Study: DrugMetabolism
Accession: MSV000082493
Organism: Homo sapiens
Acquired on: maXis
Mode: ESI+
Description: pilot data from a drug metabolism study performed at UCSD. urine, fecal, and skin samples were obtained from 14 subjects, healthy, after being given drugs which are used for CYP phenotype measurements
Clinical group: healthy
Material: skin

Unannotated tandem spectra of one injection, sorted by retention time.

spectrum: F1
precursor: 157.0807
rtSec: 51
Mz: [97.0534, 111.1138, 119.9194, 124.9991, 141.9463, 146.0627, 146.9533, 157.0822]
height: [70, 73, 70, 145, 75, 73, 56, 1000]

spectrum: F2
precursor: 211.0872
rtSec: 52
Mz: [84.9538, 105.0329, 110.9692, 126.0539, 136.1182, 149.0342, 149.0590, 150.0610, 151.0357, 180.9482, 183.9113, 187.0562, 193.1058, 207.0500]
height: [128, 145, 138, 69, 72, 59, 1000, 269, 65, 86, 69, 55, 97, 72]

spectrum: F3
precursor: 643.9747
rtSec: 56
Mz: [149.0573, 221.0600, 240.9642, 247.9215, 254.9606, 267.0554, 332.1453, 337.1067, 338.1033, 384.9781, 443.5439, 446.0789, 453.4315, 480.9503, 510.8814, 548.1815, 572.0916, 575.7056, 592.8129, 614.9237, 631.2856, 641.4946]
height: [1000, 293, 244, 232, 293, 305, 232, 354, 305, 317, 195, 366, 256, 293, 293, 220, 305, 281, 268, 293, 207, 305]

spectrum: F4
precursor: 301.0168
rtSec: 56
Mz: [130.9995, 184.0750, 185.0857, 186.0861, 186.9964, 195.0719, 214.1430, 216.0727, 217.0388, 217.9236, 219.0415, 220.0593, 220.2044, 221.0568, 221.1702, 222.0658, 223.0531, 233.0672, 240.0815, 243.0893, 248.9453, 277.0248]
height: [59, 74, 101, 138, 43, 77, 90, 74, 59, 59, 64, 56, 80, 1000, 43, 125, 269, 74, 43, 90, 56, 69]

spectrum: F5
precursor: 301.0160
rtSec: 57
Mz: [130.9964, 157.0786, 159.0761, 167.1008, 169.0533, 185.0820, 186.0898, 204.0216, 206.0263, 220.0374, 221.0577, 222.0595, 223.0543, 224.0571, 241.0703, 246.0345, 273.0683, 283.0239, 285.1168, 299.1903, 301.0170]
height: [27, 20, 29, 20, 45, 98, 133, 26, 20, 20, 1000, 51, 272, 28, 33, 29, 23, 30, 27, 23, 140]

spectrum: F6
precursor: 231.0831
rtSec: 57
Mz: [105.0301, 106.0178, 125.0928, 150.0562, 151.0014, 164.9393, 177.0667, 188.1158, 194.9649, 195.0663, 196.9889, 200.9833, 201.0493, 209.9289, 209.9694, 215.0172, 220.9894, 231.0860]
height: [569, 604, 362, 500, 500, 396, 483, 328, 276, 448, 328, 362, 431, 431, 293, 345, 310, 1000]

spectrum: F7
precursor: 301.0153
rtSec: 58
Mz: [158.0683, 176.1010, 185.0488, 185.0842, 186.0875, 204.0294, 219.0420, 221.0115, 221.0583, 222.0601, 223.0538, 224.0099, 224.0619, 285.1549, 299.1055, 299.1711, 301.0158]
height: [22, 23, 28, 85, 235, 38, 42, 22, 1000, 85, 169, 21, 37, 26, 39, 21, 115]

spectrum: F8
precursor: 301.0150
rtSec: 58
Mz: [157.0828, 169.0475, 185.0683, 186.0900, 187.0823, 204.0323, 206.0302, 219.0574, 220.9301, 221.0574, 222.0615, 223.0522, 224.0606, 225.0757, 235.1806, 248.0736, 254.0122, 256.9065, 275.0744, 301.0161]
height: [76, 22, 46, 135, 25, 64, 57, 20, 25, 1000, 123, 207, 42, 20, 24, 25, 26, 20, 35, 169]

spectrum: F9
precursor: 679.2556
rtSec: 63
Mz: [144.0711, 308.8987, 326.9752, 337.1040, 338.1103, 365.0625, 365.1368, 366.1408, 367.0206, 367.1451, 409.0146, 468.1427, 469.0483, 477.5045, 482.8834, 488.9453, 497.1041, 524.8286, 572.2115, 573.4357, 590.7494, 622.0256]
height: [85, 71, 44, 402, 200, 41, 1000, 537, 41, 154, 46, 71, 46, 56, 46, 63, 68, 46, 46, 63, 44, 71]

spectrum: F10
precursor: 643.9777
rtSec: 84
Mz: [155.0645, 156.9455, 210.8882, 327.2711, 337.1029, 338.1073, 407.8903, 408.7626, 423.0277, 448.8956, 475.9180, 499.0211, 562.0464, 596.1675, 641.2306, 642.1813]
height: [350, 483, 367, 300, 1000, 383, 267, 317, 333, 350, 417, 517, 483, 350, 383, 333]

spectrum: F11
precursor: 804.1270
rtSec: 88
Mz: [181.0874, 183.0984, 184.1042, 352.0448, 362.9254, 414.7876, 492.9854, 500.7653, 511.2995, 516.9078, 572.3723, 586.0588, 597.9611, 615.9056, 619.8159, 622.0328, 639.0090, 644.0103, 654.9221, 687.7065, 734.8375, 770.5357]
height: [63, 1000, 108, 102, 52, 45, 50, 45, 52, 45, 43, 58, 63, 54, 48, 54, 45, 132, 45, 65, 56, 45]

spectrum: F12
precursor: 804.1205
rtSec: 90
Mz: [183.0529, 183.0982, 184.1001, 191.0988, 233.0725, 366.1291, 377.0522, 472.8513, 503.9788, 527.8999, 567.7122, 605.4056, 611.8820, 622.0128, 624.9742, 640.4103, 644.0105, 645.0116, 647.3831, 666.3802, 667.0387, 684.9830]
height: [38, 1000, 154, 27, 53, 29, 38, 34, 38, 27, 27, 29, 57, 53, 62, 34, 108, 106, 43, 34, 45, 34]

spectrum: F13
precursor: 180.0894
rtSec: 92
Mz: [102.9653, 125.0932, 139.0447, 143.0944, 152.0519, 157.0106, 162.0765, 169.0650, 171.0837, 171.1755, 173.0404, 177.0441, 180.0895]
height: [74, 62, 77, 59, 98, 65, 145, 74, 1000, 53, 68, 50, 426]

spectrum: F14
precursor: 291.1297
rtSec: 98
Mz: [155.1013, 162.0631, 170.1079, 177.1287, 205.0208, 224.1032, 233.0596, 272.0562, 286.0970]
height: [579, 684, 579, 447, 447, 1000, 526, 763, 658]

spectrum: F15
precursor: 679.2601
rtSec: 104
Mz: [199.0927, 243.0974, 337.1019, 362.9977, 365.1367, 365.7592, 366.1412, 383.0726, 390.9983, 416.6999, 416.7999, 428.0789, 451.0243, 454.3006, 458.4281, 464.8977, 467.0702, 474.1192, 520.6191, 566.2503, 573.5135, 629.5461]
height: [47, 44, 296, 36, 1000, 29, 193, 29, 41, 33, 39, 31, 34, 37, 31, 36, 44, 36, 44, 42, 46, 31]

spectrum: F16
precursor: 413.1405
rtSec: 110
Mz: [149.0567, 189.0514, 193.0824, 209.0758, 237.0360, 279.0150, 293.0792, 305.9961, 314.0309, 315.0720, 334.0974, 339.0427, 350.9564, 365.0245, 368.9866, 370.8958, 387.9874, 392.0845, 392.7995, 399.9690, 411.1251, 413.1446]
height: [179, 67, 77, 64, 83, 70, 105, 70, 89, 73, 73, 80, 64, 105, 86, 67, 67, 96, 64, 83, 73, 1000]

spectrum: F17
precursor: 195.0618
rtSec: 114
Mz: [131.9500, 135.0363, 195.0635]
height: [52, 79, 1000]

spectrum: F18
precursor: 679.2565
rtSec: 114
Mz: [150.0658, 337.1026, 338.1062, 342.9825, 344.0734, 361.2647, 365.1355, 366.1354, 367.1335, 372.0484, 393.2180, 413.8810, 438.8751, 455.0955, 483.1201, 485.5754, 505.1707, 508.9789, 541.3866, 548.8019, 580.9949, 623.0435]
height: [26, 479, 116, 26, 39, 29, 1000, 206, 41, 36, 41, 46, 33, 36, 35, 28, 55, 29, 46, 29, 32, 36]

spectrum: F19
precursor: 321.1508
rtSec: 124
Mz: [107.0812, 146.9775, 147.0417, 166.9214, 173.0323, 201.0792, 205.0180, 237.1587, 255.0128, 264.9941, 269.0367, 276.1716, 291.0322, 298.9680, 303.1397, 305.2062, 306.7952, 319.1270, 321.1523]
height: [60, 34, 41, 32, 36, 39, 32, 66, 34, 38, 70, 38, 34, 32, 346, 30, 30, 39, 1000]

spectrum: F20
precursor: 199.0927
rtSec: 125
Mz: [83.0415, 124.9965, 133.0029, 149.0526, 183.1106, 199.0923]
height: [51, 58, 71, 71, 117, 1000]

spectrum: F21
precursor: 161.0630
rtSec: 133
Mz: [99.9478, 105.0298, 113.0329, 113.9602, 132.0201, 135.0473, 137.0312, 137.9659, 138.0336, 139.0535, 143.9590, 147.0545, 148.0538, 151.0648, 161.0620]
height: [63, 123, 45, 63, 70, 55, 60, 55, 70, 98, 65, 88, 73, 65, 1000]

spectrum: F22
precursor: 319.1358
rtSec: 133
Mz: [85.0572, 120.9856, 173.0859, 177.0284, 186.0595, 194.0911, 195.0141, 197.0779, 204.9595, 245.0622, 246.0920, 246.9906, 261.1309, 273.0685, 274.0775, 285.8835, 286.9538, 298.0428, 299.0612, 303.1282, 307.1038, 319.1380]
height: [75, 86, 49, 42, 49, 42, 64, 35, 44, 58, 75, 40, 40, 51, 44, 71, 77, 46, 35, 40, 58, 1000]

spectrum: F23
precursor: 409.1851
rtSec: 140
Mz: [141.0861, 161.0508, 204.9788, 209.0513, 213.1077, 224.8522, 237.1065, 239.0844, 247.0743, 248.0353, 291.0687, 296.1001, 303.0364, 326.0567, 344.0901, 365.1473, 391.1862, 391.2372, 393.1205, 407.1367, 407.1925, 409.1850]
height: [31, 38, 27, 33, 28, 32, 31, 33, 31, 50, 30, 32, 30, 34, 32, 30, 165, 32, 30, 59, 65, 1000]

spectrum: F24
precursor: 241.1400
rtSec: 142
Mz: [105.0316, 109.0264, 125.0190, 126.0541, 132.1025, 141.9554, 143.0215, 152.0502, 153.0527, 153.0884, 172.0890, 182.0421, 189.1096, 195.1220, 201.0304, 205.0808, 212.0924, 217.0688, 218.0886, 222.0586, 223.1379, 241.1370]
height: [86, 84, 61, 205, 84, 86, 98, 81, 58, 69, 95, 95, 75, 84, 66, 63, 66, 61, 92, 115, 84, 1000]

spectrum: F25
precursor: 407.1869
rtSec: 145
Mz: [133.0446, 160.9921, 168.1148, 195.0799, 202.0899, 212.0370, 220.1279, 225.1053, 227.0957, 227.1254, 237.0393, 249.1099, 263.1500, 272.1318, 294.0711, 306.0934, 313.0722, 317.0427, 328.0695, 349.1782, 350.0728, 407.1871]
height: [84, 78, 154, 90, 81, 93, 90, 90, 96, 84, 73, 203, 169, 93, 90, 76, 90, 87, 76, 87, 90, 1000]

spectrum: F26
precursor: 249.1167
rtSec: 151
Mz: [98.9789, 111.0804, 112.0781, 130.0906, 157.0563, 163.0729, 187.0835, 191.0674, 203.0711, 207.0563, 211.2159, 215.0249, 227.1001, 228.1028, 231.1050, 231.1291, 233.1161, 234.1147, 236.0495, 247.0913, 247.1625, 249.1194]
height: [87, 61, 99, 74, 90, 87, 77, 61, 67, 115, 74, 115, 103, 122, 109, 147, 99, 77, 67, 93, 77, 1000]

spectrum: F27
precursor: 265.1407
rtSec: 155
Mz: [105.0273, 159.0902, 175.0728, 180.1366, 185.0585, 189.0635, 189.0891, 191.0763, 199.0751, 207.0918, 208.0997, 215.0161, 221.1543, 226.1509, 231.1470, 240.8838, 247.1705, 249.0361, 249.1088, 249.1475, 263.1377, 265.1381]
height: [118, 95, 196, 81, 91, 74, 118, 125, 88, 203, 88, 95, 125, 74, 115, 91, 74, 78, 402, 81, 112, 1000]

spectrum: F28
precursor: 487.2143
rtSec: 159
Mz: [132.0576, 149.0633, 156.0780, 189.0919, 201.0527, 227.0909, 235.0056, 241.1090, 254.9647, 259.0868, 261.1039, 263.1169, 315.6662, 350.2148, 379.2285, 443.0937, 484.2624, 484.7145, 485.1625, 485.2231, 485.2613, 487.2146]
height: [48, 48, 38, 44, 44, 44, 47, 54, 41, 45, 40, 38, 48, 73, 45, 59, 64, 56, 78, 101, 53, 1000]

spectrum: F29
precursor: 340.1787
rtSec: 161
Mz: [140.0436, 163.0717, 164.0465, 167.1076, 181.0441, 185.0382, 187.0544, 195.1012, 209.0946, 215.0704, 215.1016, 222.0581, 233.0716, 245.1030, 253.1364, 263.1349, 264.1968, 272.1167, 279.1329, 337.6667, 338.1085, 340.1790]
height: [53, 118, 60, 56, 49, 53, 85, 69, 49, 55, 51, 56, 55, 60, 47, 49, 58, 58, 58, 51, 1000, 978]

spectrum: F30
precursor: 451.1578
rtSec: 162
Mz: [118.0614, 126.0485, 137.0963, 153.0576, 157.0466, 177.0358, 185.0805, 186.0812, 209.0815, 217.0752, 226.0749, 238.1061, 241.0311, 247.0836, 257.9926, 267.1616, 273.0718, 277.1876, 305.0840, 310.0915, 319.1655, 451.1578]
height: [46, 41, 46, 65, 41, 66, 275, 66, 47, 41, 41, 46, 74, 65, 49, 87, 43, 49, 63, 44, 51, 1000]

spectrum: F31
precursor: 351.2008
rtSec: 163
Mz: [89.0516, 122.0700, 166.0906, 167.0658, 175.0956, 177.1112, 183.1012, 188.0985, 207.0915, 210.1141, 217.0885, 221.1357, 227.0568, 238.0665, 259.0749, 271.0347, 271.0813, 293.0695, 296.0701, 310.0891, 328.0883, 349.2098]
height: [116, 101, 149, 80, 94, 113, 75, 186, 92, 106, 92, 170, 83, 78, 134, 78, 99, 101, 75, 1000, 130, 118]

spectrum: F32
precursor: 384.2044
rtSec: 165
Mz: [80.0480, 83.0424, 89.0552, 124.0763, 144.0757, 151.0704, 164.9859, 173.0608, 176.0312, 232.1306, 236.1222, 255.0983, 294.1575, 297.1181, 304.1360, 309.1284, 325.1641, 365.2075, 381.6946, 382.1899, 382.6866, 384.2047]
height: [18, 20, 27, 20, 20, 22, 21, 22, 25, 22, 22, 23, 22, 21, 19, 19, 23, 20, 44, 24, 22, 1000]

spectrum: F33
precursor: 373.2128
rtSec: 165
Mz: [89.0541, 109.0979, 119.0828, 133.0850, 133.1012, 135.1124, 137.0930, 144.0771, 149.0569, 149.1269, 156.0110, 175.1456, 188.0988, 191.1387, 193.1547, 194.1646, 209.1130, 210.1616, 211.1676, 212.1682, 232.1208, 357.2601]
height: [107, 175, 146, 159, 128, 500, 176, 155, 115, 76, 58, 149, 73, 223, 676, 63, 63, 81, 1000, 73, 55, 65]

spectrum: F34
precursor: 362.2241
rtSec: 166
Mz: [89.0556, 102.0589, 117.0650, 117.0798, 133.0836, 145.0625, 164.1035, 177.1096, 180.1151, 197.1087, 199.1269, 207.9989, 210.1510, 216.0883, 227.1296, 229.1085, 247.1387, 268.0997, 282.1052, 304.1248, 326.1387, 328.2195]
height: [992, 280, 203, 229, 1000, 212, 203, 644, 203, 220, 534, 212, 271, 203, 212, 254, 203, 229, 271, 220, 254, 212]

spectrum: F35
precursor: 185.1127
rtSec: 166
Mz: [75.0192, 107.0487, 107.0853, 107.9448, 121.0975, 124.0947, 142.9404, 145.0618, 157.0766, 159.0056, 181.1230, 185.1138]
height: [78, 106, 115, 48, 78, 62, 92, 50, 59, 112, 109, 1000]

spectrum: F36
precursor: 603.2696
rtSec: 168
Mz: [227.0582, 245.0690, 263.0786, 415.1645, 416.1708, 417.1682, 419.1623, 433.1730]
height: [73, 125, 120, 1000, 225, 38, 21, 51]

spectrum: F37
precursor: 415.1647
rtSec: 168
Mz: [89.0531, 133.0881, 144.0727, 155.0968, 166.0869, 177.1030, 187.0927, 199.0803, 210.1165, 221.1377, 227.0585, 232.1303, 245.0690, 247.0718, 263.0798, 281.0927, 319.1426, 344.1152, 359.1288, 413.1123, 413.1958, 415.1665]
height: [113, 56, 45, 58, 190, 48, 43, 46, 47, 51, 211, 52, 483, 50, 590, 50, 47, 46, 50, 50, 135, 1000]

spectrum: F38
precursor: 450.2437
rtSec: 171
Mz: [80.0500, 89.0564, 133.0830, 155.0961, 174.0720, 177.1084, 188.1011, 225.1062, 233.0767, 249.1546, 269.0903, 278.1334, 282.0947, 307.0948, 321.1064, 372.2060, 428.1380, 438.4860, 439.2586, 447.1443, 447.7396, 450.2437]
height: [42, 87, 131, 58, 33, 58, 56, 45, 50, 33, 36, 52, 40, 35, 33, 33, 36, 44, 35, 36, 52, 1000]

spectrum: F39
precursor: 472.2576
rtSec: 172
Mz: [89.0569, 115.0503, 133.0810, 166.0873, 228.1388, 231.0702, 231.1254, 232.1338, 233.0824, 254.1373, 265.1389, 276.1552, 302.1036, 349.1862, 411.8150, 461.2708, 469.1958, 469.2491, 469.4137, 469.7538, 470.2542, 472.2564]
height: [17, 16, 33, 37, 21, 16, 17, 25, 23, 18, 61, 22, 18, 20, 17, 24, 17, 124, 18, 37, 68, 1000]

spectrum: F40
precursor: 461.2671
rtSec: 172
Mz: [80.0486, 86.0562, 87.0475, 89.0540, 133.0824, 144.0727, 155.0980, 166.0889, 167.0921, 177.1114, 188.1015, 210.1137, 225.1111, 251.0964, 265.1490, 297.0713, 329.0959, 351.0680, 420.0588, 444.2643, 450.2733, 459.1598]
height: [114, 105, 131, 1000, 579, 471, 95, 415, 95, 644, 356, 239, 105, 105, 196, 114, 121, 105, 121, 121, 101, 160]

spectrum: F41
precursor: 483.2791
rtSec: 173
Mz: [89.0544, 90.0558, 133.0802, 144.0723, 166.0877, 175.1018, 177.1094, 188.1018, 210.1140, 232.1302, 232.1609, 233.0783, 236.0903, 254.1436, 265.1670, 276.1549, 465.2355, 480.2409, 480.7693, 481.1879, 481.2609, 481.2965]
height: [897, 118, 700, 387, 1000, 100, 442, 613, 521, 226, 97, 95, 95, 290, 111, 192, 92, 192, 153, 218, 250, 145]

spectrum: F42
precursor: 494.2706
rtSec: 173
Mz: [89.0543, 133.0826, 151.0404, 166.0882, 169.0857, 185.0903, 210.1119, 232.1233, 254.1449, 265.1383, 291.1175, 295.0789, 311.1489, 365.1473, 402.4585, 459.1217, 483.2832, 491.2651, 491.3209, 491.7628, 492.2663, 494.2729]
height: [103, 35, 29, 33, 20, 21, 28, 24, 31, 21, 19, 21, 22, 25, 21, 23, 34, 35, 22, 106, 78, 1000]

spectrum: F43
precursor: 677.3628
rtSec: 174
Mz: [89.0542, 133.0816, 147.1183, 169.0855, 201.1197, 337.1033, 337.1738, 337.1876, 338.1039, 349.2082, 363.1824, 365.1358, 365.1924, 366.1432, 366.2046, 367.1777, 367.2144, 622.0464, 666.3705, 674.3620, 674.8763, 677.3694]
height: [131, 74, 62, 57, 66, 571, 78, 86, 73, 63, 78, 1000, 192, 260, 70, 95, 104, 57, 62, 75, 113, 422]

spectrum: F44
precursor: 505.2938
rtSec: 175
Mz: [89.0531, 133.0805, 144.0764, 149.0553, 166.0860, 177.1091, 188.1021, 197.0149, 221.1368, 233.0744, 267.0533, 282.0856, 285.0650, 293.1349, 295.0504, 295.1514, 298.0224, 313.0572, 317.0719, 369.6913, 459.1345, 502.2642]
height: [268, 205, 112, 102, 104, 100, 222, 328, 154, 124, 176, 87, 257, 127, 577, 85, 102, 1000, 116, 102, 239, 118]

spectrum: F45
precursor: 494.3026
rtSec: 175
Mz: [89.0560, 133.0822, 155.0950, 177.1115, 197.0083, 215.0229, 230.0684, 255.0888, 267.0524, 281.0653, 281.1358, 283.0810, 285.0594, 286.0640, 301.0958, 302.1015, 303.0316, 304.0323, 319.1086, 386.1581, 459.1335, 491.2659]
height: [153, 200, 107, 110, 75, 116, 80, 80, 358, 82, 173, 173, 349, 77, 571, 126, 1000, 115, 191, 93, 494, 96]

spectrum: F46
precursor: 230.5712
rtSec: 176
Mz: [77.0356, 100.9879, 105.0292, 106.0330, 145.0134, 149.0567, 150.0579, 151.0656, 160.9905, 163.0250, 179.0010, 181.0373, 184.0009, 197.0111, 198.0126, 207.0515, 211.0269, 212.1025, 215.0209, 216.0243, 220.0276, 225.0640]
height: [21, 26, 1000, 61, 60, 259, 73, 30, 137, 164, 188, 197, 21, 372, 36, 215, 23, 52, 432, 40, 23, 118]

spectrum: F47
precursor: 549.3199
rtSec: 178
Mz: [89.0549, 133.0798, 188.1016, 233.0771, 234.0788, 337.1040, 338.1071, 339.1138]
height: [21, 28, 24, 141, 24, 1000, 235, 24]

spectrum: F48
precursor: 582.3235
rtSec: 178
Mz: [133.0818, 146.0900, 177.1105, 210.1141, 221.1353, 240.1195, 265.1438, 267.1529, 269.0112, 337.1050, 338.1055, 339.1214, 375.1220, 412.1648, 425.0668, 425.2139, 446.2530, 481.2552, 486.9496, 579.2983, 580.3412, 582.3227]
height: [68, 34, 45, 36, 56, 42, 58, 81, 36, 66, 47, 36, 36, 44, 37, 39, 38, 44, 51, 72, 65, 1000]

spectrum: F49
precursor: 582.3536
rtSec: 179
Mz: [89.0555, 102.0623, 133.0820, 144.0623, 146.0976, 155.1010, 165.1218, 175.0924, 177.1120, 221.1380, 265.1408, 267.1576, 268.0798, 268.1610, 337.1056, 353.2301, 399.0858, 579.1840, 579.2822, 579.3204, 579.8378, 580.3450]
height: [352, 264, 1000, 181, 189, 300, 167, 225, 590, 308, 515, 489, 194, 212, 815, 233, 167, 242, 163, 405, 207, 212]

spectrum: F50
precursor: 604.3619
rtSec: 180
Mz: [80.0504, 89.0550, 133.0825, 146.0927, 175.0818, 175.0966, 177.1100, 188.1021, 196.0840, 199.1309, 241.1400, 243.1512, 277.1047, 289.1366, 293.1325, 337.0797, 337.1070, 365.1308, 366.1984, 518.1302, 602.3144, 602.3549]
height: [371, 588, 853, 427, 483, 378, 944, 378, 343, 259, 294, 392, 266, 420, 343, 343, 336, 1000, 280, 287, 273, 399]

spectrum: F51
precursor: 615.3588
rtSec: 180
Mz: [89.0556, 133.0814, 144.0752, 162.0612, 166.0883, 177.1077, 181.0473, 188.1032, 210.1181, 219.1242, 221.1397, 232.1277, 276.1575, 283.1643, 298.1711, 301.1815, 305.1356, 337.1019, 354.1395, 524.1154, 612.3410, 615.3582]
height: [420, 674, 1000, 221, 481, 431, 243, 403, 392, 221, 282, 293, 254, 232, 265, 232, 470, 575, 249, 265, 332, 376]

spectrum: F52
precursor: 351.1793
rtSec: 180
Mz: [84.0417, 95.0429, 123.0470, 154.0928, 162.0652, 189.0802, 195.0838, 197.0510, 217.1682, 233.0633, 235.0909, 266.1186, 293.1309, 294.1317, 296.1243, 298.1664, 313.1442, 330.6978, 333.2975, 349.1589, 349.1994, 351.1762]
height: [71, 68, 65, 71, 90, 87, 76, 120, 95, 68, 190, 76, 274, 79, 84, 76, 87, 71, 73, 152, 399, 1000]

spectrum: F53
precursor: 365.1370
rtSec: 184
Mz: [121.0250, 140.0697, 149.0613, 178.9978, 192.0758, 196.1313, 213.0977, 223.1279, 233.0814, 249.0514, 266.1096, 277.1803, 289.1830, 306.1400, 318.1269, 320.0728, 325.0644, 332.1535, 363.1808, 363.2084, 363.2483, 365.1358]
height: [34, 14, 14, 14, 16, 35, 15, 13, 14, 17, 14, 19, 13, 15, 15, 13, 13, 49, 81, 60, 18, 1000]

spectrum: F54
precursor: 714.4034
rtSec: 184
Mz: [133.0816, 177.1097, 219.1282, 265.1578, 283.1509, 302.1030, 337.0948, 397.1871, 451.2861, 465.9531, 471.0514, 483.6831, 495.7816, 505.4499, 523.1839, 568.2412, 593.8544, 596.3503, 633.7758, 711.3767, 711.9279, 714.3966]
height: [165, 121, 146, 117, 111, 114, 114, 175, 111, 114, 140, 143, 114, 219, 156, 121, 178, 203, 121, 124, 241, 1000]

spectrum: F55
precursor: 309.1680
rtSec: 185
Mz: [95.0483, 99.0378, 143.0479, 149.0561, 159.0987, 188.1325, 195.0477, 211.0759, 215.9960, 220.1008, 221.0915, 227.1069, 233.1884, 269.0584, 286.0779, 291.1992, 293.2084, 299.8972, 307.1351, 307.1548, 307.2343, 309.1669]
height: [94, 110, 70, 73, 70, 84, 99, 102, 84, 94, 81, 94, 73, 78, 78, 94, 99, 81, 170, 193, 78, 1000]

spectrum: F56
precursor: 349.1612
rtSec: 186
Mz: [101.0546, 128.1098, 130.9942, 139.0326, 147.0782, 161.0957, 164.0692, 184.1009, 188.0733, 208.9678, 221.0866, 224.1637, 226.1107, 233.1417, 235.1241, 235.1707, 246.9964, 292.1460, 306.1779, 325.0648, 347.1448, 347.1859]
height: [245, 282, 291, 273, 255, 291, 255, 245, 282, 273, 255, 327, 346, 346, 255, 300, 273, 391, 309, 355, 491, 1000]

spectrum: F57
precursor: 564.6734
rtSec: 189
Mz: [89.0544, 117.0851, 177.1096, 192.1222, 232.1689, 237.0905, 249.1058, 249.1499, 261.0931, 265.1371, 295.1166, 303.1454, 309.1697, 337.1042, 338.1052, 339.1080, 352.1783, 367.1323, 377.2022, 391.6750, 448.1550, 492.5876]
height: [148, 74, 106, 61, 63, 104, 87, 144, 63, 78, 63, 66, 85, 1000, 296, 123, 70, 78, 68, 80, 66, 63]

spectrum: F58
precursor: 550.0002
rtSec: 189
Mz: [89.0518, 122.0565, 199.1258, 223.1377, 233.0771, 235.1226, 247.0918, 253.0550, 267.1603, 276.1533, 292.1901, 303.1350, 335.1479, 337.0425, 337.1054, 338.1094, 405.1441, 443.9109, 491.2171, 547.2771, 548.1710, 548.2911]
height: [37, 32, 39, 34, 108, 42, 37, 32, 33, 34, 32, 32, 33, 32, 1000, 344, 43, 32, 48, 64, 33, 40]

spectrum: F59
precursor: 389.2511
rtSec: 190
Mz: [111.0801, 207.0534, 209.0676, 215.1161, 225.0317, 230.0331, 238.0226, 249.0989, 277.0926, 294.9865, 302.2019, 307.1490, 333.0764, 333.1819, 369.1179, 369.1993, 371.3045, 384.4413, 387.1331, 387.1674, 387.2301, 389.2485]
height: [75, 60, 85, 78, 88, 55, 60, 75, 75, 90, 80, 70, 65, 101, 63, 80, 55, 75, 80, 176, 126, 1000]

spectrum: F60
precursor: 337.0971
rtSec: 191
Mz: [109.0635, 120.0764, 127.0738, 139.1056, 143.1000, 163.1144, 181.0554, 210.0681, 221.0418, 230.0634, 271.0900, 275.0971, 281.1505, 285.0427, 288.0391, 290.1152, 290.2115, 303.0797, 328.3328, 335.1451, 335.1833, 335.2162]
height: [165, 271, 159, 176, 206, 235, 165, 188, 159, 176, 276, 182, 159, 165, 182, 224, 165, 182, 165, 500, 1000, 235]

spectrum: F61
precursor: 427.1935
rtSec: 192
Mz: [125.0883, 159.0882, 177.1108, 187.1499, 195.0582, 217.1226, 234.1110, 265.1047, 267.0582, 269.1431, 271.0501, 277.1070, 301.1386, 306.1760, 367.1364, 369.1886, 391.2330, 413.2139, 425.1601, 425.2158, 425.2502, 427.1955]
height: [84, 81, 87, 84, 93, 73, 93, 90, 79, 87, 98, 73, 79, 73, 118, 107, 93, 79, 118, 475, 292, 1000]

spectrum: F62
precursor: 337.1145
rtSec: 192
Mz: [109.0615, 133.0621, 153.0685, 165.1205, 193.0825, 195.0630, 203.1107, 204.0876, 209.1140, 275.2052, 335.1836]
height: [52, 51, 61, 54, 51, 61, 47, 56, 49, 54, 1000]

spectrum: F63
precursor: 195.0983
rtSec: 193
Mz: [102.9472, 119.0844, 137.0958, 149.0650, 149.1263, 158.9726, 163.1163, 170.9852, 180.9797, 184.0724, 184.1087, 191.0087, 195.0986]
height: [62, 67, 41, 103, 62, 52, 57, 101, 85, 72, 59, 62, 1000]
